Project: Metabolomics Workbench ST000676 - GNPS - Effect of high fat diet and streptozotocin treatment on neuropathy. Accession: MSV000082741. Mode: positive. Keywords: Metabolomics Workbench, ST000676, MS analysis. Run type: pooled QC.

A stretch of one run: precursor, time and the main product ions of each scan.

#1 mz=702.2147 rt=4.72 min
207.030 <2>
223.063 <12>
266.998 <11>
281.050 <19>
297.087 <7>
341.017 <22>
355.072 <60>
371.102 <54>
429.091 <45>
445.118 <41>
643.281 <8>
643.304 <9>
643.327 <9>
644.300 <40>
651.167 <4>
667.168 <12>
667.189 <10>
702.216 <100>

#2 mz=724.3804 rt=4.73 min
102.129 <18>
103.087 <2>
103.132 <6>
104.071 <3>
184.079 <2>
272.210 <2>
509.183 <1>
510.180 <6>
511.184 <7>
511.202 <2>
566.243 <2>
566.272 <2>
567.258 <5>
621.309 <13>
622.311 <30>
623.317 <100>
683.239 <34>
724.376 <57>

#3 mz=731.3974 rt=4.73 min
111.053 <1>
111.092 <29>
184.080 <7>
273.122 <1>
436.898 <2>
621.317 <8>
643.289 <2>
643.317 <4>
713.485 <24>
713.522 <4>
731.396 <100>

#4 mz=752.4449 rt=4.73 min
115.092 <1>
115.132 <1>
129.103 <1>
130.101 <1>
131.089 <1>
132.079 <1>
132.111 <3>
132.138 <66>
184.072 <2>
611.480 <2>
621.304 <3>
621.319 <1>
752.447 <100>

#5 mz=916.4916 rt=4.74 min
335.181 <1>
453.121 <2>
509.178 <6>
565.241 <7>
621.311 <100>
638.334 <65>
916.491 <11>

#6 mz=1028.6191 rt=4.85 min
335.177 <1>
391.286 <3>
509.185 <5>
565.251 <7>
621.311 <100>
638.337 <44>
1028.617 <22>

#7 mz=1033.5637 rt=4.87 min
413.265 <39>
643.290 <65>
1033.569 <100>

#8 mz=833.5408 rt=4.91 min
219.173 <11>
268.056 <2>
324.115 <2>
380.184 <3>
413.285 <2>
414.277 <4>
430.161 <2>
486.244 <3>
542.283 <7>
598.339 <6>
648.337 <3>
704.374 <3>
704.405 <4>
760.446 <8>
760.479 <4>
798.524 <2>
816.526 <41>
833.553 <100>

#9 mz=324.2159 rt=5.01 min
86.100 <6>
87.049 <4>
149.023 <60>
205.088 <31>
279.156 <57>
307.193 <15>
307.271 <20>
324.214 <100>

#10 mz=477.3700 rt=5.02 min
59.063 <19>
86.073 <1>
137.062 <1>
279.111 <2>
335.169 <4>
335.194 <2>
391.271 <3>
417.155 <10>
417.297 <1>
417.349 <2>
459.390 <2>
477.369 <100>

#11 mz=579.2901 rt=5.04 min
301.140 <100>
544.499 <2>
561.488 <2>
562.480 <2>
562.503 <2>
579.295 <24>

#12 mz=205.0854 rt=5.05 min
65.040 <3>
65.045 <2>
93.035 <5>
121.028 <12>
149.022 <100>
188.105 <2>
205.086 <13>

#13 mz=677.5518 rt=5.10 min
124.999 <1>
184.073 <30>
185.075 <10>
186.076 <5>
659.539 <1>
675.403 <1>
677.550 <100>

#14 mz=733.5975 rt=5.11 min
184.074 <19>
455.324 <1>
657.525 <1>
657.550 <1>
675.544 <100>
733.598 <20>

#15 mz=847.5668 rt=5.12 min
184.072 <5>
209.101 <3>
209.117 <12>
219.163 <1>
664.503 <8>
788.476 <2>
788.505 <10>
830.497 <6>
830.529 <12>
847.560 <100>

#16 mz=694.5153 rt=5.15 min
74.097 <1>
407.288 <2>
413.271 <2>
414.276 <3>
415.270 <1>
448.781 <4>
474.473 <2>
579.539 <100>
664.967 <12>
677.516 <2>

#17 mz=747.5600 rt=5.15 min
184.069 <13>
185.079 <17>
469.321 <7>
564.487 <57>
564.500 <23>
688.481 <100>
715.486 <56>
715.516 <17>
729.529 <26>

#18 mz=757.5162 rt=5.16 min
184.074 <2>
514.450 <4>
514.480 <5>
638.422 <2>
638.450 <16>
638.492 <3>
640.471 <4>
697.526 <100>
739.520 <1>
739.586 <3>
757.524 <46>

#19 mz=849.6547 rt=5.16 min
184.071 <24>
185.081 <2>
666.509 <9>
666.530 <2>
666.585 <3>
675.543 <100>
697.536 <3>
789.556 <2>
790.514 <37>
831.583 <4>
832.553 <3>
849.646 <67>

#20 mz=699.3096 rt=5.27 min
184.070 <95>
514.457 <12>
516.469 <100>
640.438 <14>
640.473 <63>
675.544 <14>
682.381 <86>
697.543 <29>

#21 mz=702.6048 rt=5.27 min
86.097 <1>
124.999 <4>
184.073 <100>
185.076 <27>
684.554 <7>
700.321 <3>

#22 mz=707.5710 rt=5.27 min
184.068 <1>
429.247 <2>
494.493 <5>
500.489 <1>
518.506 <1>
524.500 <12>
648.469 <5>
648.506 <13>
707.571 <100>

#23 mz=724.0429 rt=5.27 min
146.981 <2>
518.488 <4>
540.474 <83>
541.484 <10>
664.465 <100>
665.469 <19>
724.042 <7>

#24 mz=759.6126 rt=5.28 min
184.073 <20>
701.559 <100>
759.605 <32>

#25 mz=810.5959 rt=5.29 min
184.074 <14>
540.480 <1>
723.539 <6>
724.525 <1>
724.544 <1>
725.526 <2>
725.544 <1>
752.532 <2>
752.560 <1>
758.501 <1>
792.573 <14>
792.608 <16>
793.548 <1>
793.590 <1>
810.596 <100>

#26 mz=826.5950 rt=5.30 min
184.072 <17>
643.584 <1>
808.588 <100>
826.595 <100>

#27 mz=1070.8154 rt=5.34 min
679.373 <2>
679.418 <2>
680.380 <8>
680.404 <4>
723.521 <9>
723.554 <5>
725.585 <1>
1053.699 <6>
1070.813 <100>

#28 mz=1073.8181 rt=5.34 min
540.471 <3>
664.487 <11>
723.545 <100>
723.596 <2>
724.567 <9>
1073.806 <35>

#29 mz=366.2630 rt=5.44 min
88.079 <2>
88.113 <100>
121.103 <1>
279.093 <4>
284.302 <2>
321.297 <1>
331.225 <2>
349.147 <2>

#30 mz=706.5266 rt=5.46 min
125.002 <2>
184.072 <16>
185.079 <7>
186.086 <3>
689.536 <1>
689.563 <2>
689.591 <1>
701.541 <2>
701.558 <5>
706.529 <100>

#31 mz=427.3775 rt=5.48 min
57.071 <2>
71.083 <4>
135.077 <11>
185.118 <100>
203.126 <17>
297.235 <20>
315.259 <15>
410.412 <14>

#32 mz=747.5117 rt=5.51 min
184.072 <29>
301.142 <13>
469.336 <3>
469.357 <4>
469.375 <2>
469.384 <1>
671.545 <2>
689.558 <100>
729.578 <2>
745.197 <1>
747.518 <16>

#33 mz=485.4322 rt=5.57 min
59.063 <27>
468.358 <5>
485.438 <100>

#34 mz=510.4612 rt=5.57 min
59.064 <14>
475.439 <9>
492.464 <4>
510.460 <100>

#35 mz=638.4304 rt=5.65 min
88.113 <7>
223.053 <5>
241.188 <1>
271.200 <1>
279.108 <3>
335.182 <5>
453.102 <2>
453.127 <7>
509.184 <24>
565.240 <19>
621.312 <100>
638.434 <41>

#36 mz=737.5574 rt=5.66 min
554.489 <12>
678.478 <16>
678.532 <1>
737.550 <100>

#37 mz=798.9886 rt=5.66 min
184.071 <92>
219.174 <46>
391.265 <15>
391.282 <100>
769.046 <22>
780.565 <65>
780.609 <22>

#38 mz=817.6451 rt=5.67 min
184.072 <35>
185.088 <2>
217.156 <5>
219.168 <3>
219.180 <10>
576.278 <12>
730.538 <100>
744.434 <5>
758.543 <5>
758.577 <8>
759.574 <72>
759.610 <3>
782.489 <8>
800.533 <3>
807.499 <16>

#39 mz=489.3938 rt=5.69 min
131.086 <5>
137.097 <2>
149.094 <3>
165.090 <2>
177.090 <12>
191.140 <4>
233.156 <3>
289.216 <3>
303.233 <2>
317.247 <2>
331.265 <2>
345.294 <2>
373.306 <3>
383.372 <2>
401.371 <4>
411.355 <3>
429.370 <69>
489.393 <100>

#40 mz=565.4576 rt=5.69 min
59.064 <20>
429.375 <16>
489.386 <71>
489.412 <30>
565.458 <100>

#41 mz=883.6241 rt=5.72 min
100.115 <5>
184.074 <2>
304.024 <2>
447.188 <1>
757.554 <8>
757.578 <2>
781.534 <1>
782.566 <2>
823.494 <5>
823.507 <3>
823.529 <11>
823.555 <2>
825.596 <6>
883.624 <100>

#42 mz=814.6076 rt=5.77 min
184.073 <11>
631.469 <1>
755.465 <2>
756.556 <100>
814.607 <28>

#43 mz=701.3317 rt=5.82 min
184.073 <100>
184.093 <5>

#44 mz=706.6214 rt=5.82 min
184.073 <100>
185.077 <49>
186.078 <36>
187.080 <5>
688.572 <6>

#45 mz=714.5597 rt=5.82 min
184.073 <30>
542.484 <4>
542.512 <17>
573.482 <50>
573.511 <9>
573.553 <3>
666.432 <1>
666.484 <28>
703.577 <100>
704.578 <3>
714.568 <34>

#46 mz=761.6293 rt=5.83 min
184.073 <20>
703.574 <100>
761.625 <18>

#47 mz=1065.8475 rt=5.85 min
184.072 <9>
542.483 <5>
666.484 <9>
703.572 <100>
704.579 <2>
725.559 <60>
726.571 <1>
780.583 <1>
886.626 <2>
1065.845 <38>

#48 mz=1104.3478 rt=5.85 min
184.078 <9>
666.441 <2>
666.467 <5>
666.498 <4>
703.580 <77>
721.493 <5>
725.565 <100>
726.552 <4>
726.570 <15>
727.553 <5>
727.589 <1>
780.541 <13>
780.571 <3>
802.536 <4>
802.560 <4>
1052.471 <6>
1104.334 <53>

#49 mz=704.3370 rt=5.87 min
86.097 <2>
125.000 <4>
184.073 <100>
185.076 <24>
686.568 <6>
702.331 <3>

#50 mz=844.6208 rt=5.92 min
184.073 <5>
264.269 <5>
502.487 <1>
502.509 <2>
520.510 <1>
542.323 <3>
661.459 <3>
744.530 <2>
744.577 <2>
756.541 <2>
756.576 <2>
757.554 <7>
785.434 <1>
785.462 <6>
785.575 <2>
785.603 <2>
786.578 <23>
844.609 <100>

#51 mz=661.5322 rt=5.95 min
264.270 <11>
280.259 <10>
502.465 <4>
502.498 <38>
520.505 <100>
600.467 <5>
600.493 <5>
643.491 <6>
643.522 <15>
661.529 <97>

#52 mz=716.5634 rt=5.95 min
184.073 <17>
185.072 <2>
264.268 <8>
355.063 <2>
429.099 <2>
506.491 <3>
506.505 <2>
518.494 <13>
518.535 <3>
520.492 <2>
520.517 <2>
536.499 <15>
554.524 <2>
574.496 <3>
575.494 <8>
698.559 <44>
698.702 <1>
716.559 <100>

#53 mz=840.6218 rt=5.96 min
184.073 <10>
782.570 <100>
840.621 <29>

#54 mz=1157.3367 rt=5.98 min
719.462 <3>
725.553 <7>
726.573 <5>
727.582 <5>
728.508 <4>
751.574 <8>
751.595 <3>
752.581 <11>
753.590 <5>
778.531 <9>
779.532 <3>
780.539 <3>
782.576 <5>
804.516 <3>
804.553 <12>
805.551 <6>
806.572 <9>
1157.330 <100>

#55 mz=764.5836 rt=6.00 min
184.072 <13>
337.277 <8>
579.537 <2>
623.504 <100>
706.539 <18>

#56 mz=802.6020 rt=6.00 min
184.073 <19>
219.174 <29>
220.177 <10>
597.496 <8>
619.469 <62>
743.462 <68>
744.550 <100>
751.562 <5>
785.530 <13>

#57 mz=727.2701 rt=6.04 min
146.988 <3>
542.504 <3>
543.494 <3>
544.512 <44>
666.463 <11>
667.479 <21>
668.496 <100>
668.540 <4>
725.568 <12>

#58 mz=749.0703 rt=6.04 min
732.537 <4>
749.068 <100>

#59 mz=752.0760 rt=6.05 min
146.979 <2>
166.072 <4>
184.069 <3>
568.502 <43>
568.523 <4>
692.514 <100>
693.480 <2>

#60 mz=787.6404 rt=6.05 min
184.074 <38>
185.080 <8>
186.074 <2>
186.086 <2>
646.522 <9>
668.508 <9>
727.587 <3>
728.473 <21>
729.595 <100>

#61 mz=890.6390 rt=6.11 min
184.073 <23>
550.326 <2>
550.349 <2>
629.557 <8>
630.546 <27>
630.565 <8>
806.534 <4>
806.558 <7>
807.523 <2>
807.583 <68>
830.551 <3>
832.534 <1>
832.587 <100>
872.643 <12>
872.684 <5>
890.647 <31>

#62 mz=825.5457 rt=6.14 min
184.072 <10>
367.196 <1>
478.327 <6>
550.325 <4>
697.440 <2>
766.511 <9>
766.598 <2>
767.555 <4>
767.579 <14>
807.541 <2>
807.589 <16>
825.548 <100>

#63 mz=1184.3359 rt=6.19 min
621.477 <11>
745.445 <3>
745.484 <3>
780.530 <4>
780.557 <10>
782.576 <75>
782.638 <3>
804.550 <100>
805.577 <5>
805.608 <3>
806.600 <8>
828.560 <7>
1184.338 <42>

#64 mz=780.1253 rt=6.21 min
146.978 <1>
184.073 <39>
185.074 <4>
496.342 <1>
502.331 <1>
575.478 <2>
575.519 <4>
597.491 <16>
721.481 <21>
758.572 <74>
759.574 <100>
760.576 <46>

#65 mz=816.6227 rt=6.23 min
184.072 <12>
758.571 <100>
816.620 <24>

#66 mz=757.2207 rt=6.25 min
125.001 <3>
184.073 <100>
185.075 <8>
496.341 <9>
755.114 <1>

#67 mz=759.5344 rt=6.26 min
86.098 <4>
125.000 <9>
184.073 <100>
184.962 <5>
185.075 <39>
496.340 <4>
497.344 <5>
503.331 <2>
576.507 <3>
757.151 <17>

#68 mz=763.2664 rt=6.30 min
124.999 <6>
127.004 <4>
184.072 <100>
185.076 <49>
186.075 <50>
187.084 <17>
188.085 <9>
579.552 <14>
623.504 <11>
746.583 <3>
758.564 <5>
759.595 <3>
760.160 <5>
761.645 <3>

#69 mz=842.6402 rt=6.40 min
184.073 <11>
784.585 <100>
842.633 <30>

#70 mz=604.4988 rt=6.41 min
100.115 <5>
149.096 <2>
163.109 <2>
179.007 <1>
189.089 <6>
191.110 <5>
288.203 <3>
290.209 <4>
290.222 <3>
311.250 <3>
334.197 <14>
427.250 <36>
569.471 <6>
604.498 <100>

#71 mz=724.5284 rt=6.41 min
219.171 <1>
219.189 <1>
220.175 <1>
263.236 <2>
303.268 <1>
335.253 <4>
335.267 <3>
337.274 <16>
364.255 <1>
388.242 <1>
388.267 <8>
390.273 <4>
460.272 <1>
583.507 <39>
599.516 <1>
706.546 <1>
722.231 <1>
724.527 <100>

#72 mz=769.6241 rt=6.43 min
184.073 <17>
185.076 <2>
186.074 <1>
328.296 <1>
579.534 <10>
580.537 <100>
626.521 <3>
627.526 <3>
628.531 <12>
752.551 <10>

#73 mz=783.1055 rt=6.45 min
86.098 <2>
125.000 <4>
184.073 <100>
185.076 <3>
758.570 <3>
759.580 <4>
780.079 <2>
780.545 <3>
780.576 <2>
781.566 <4>

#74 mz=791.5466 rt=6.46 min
184.074 <94>
185.078 <12>
551.343 <5>
605.551 <15>
606.555 <98>
649.516 <8>
650.524 <100>
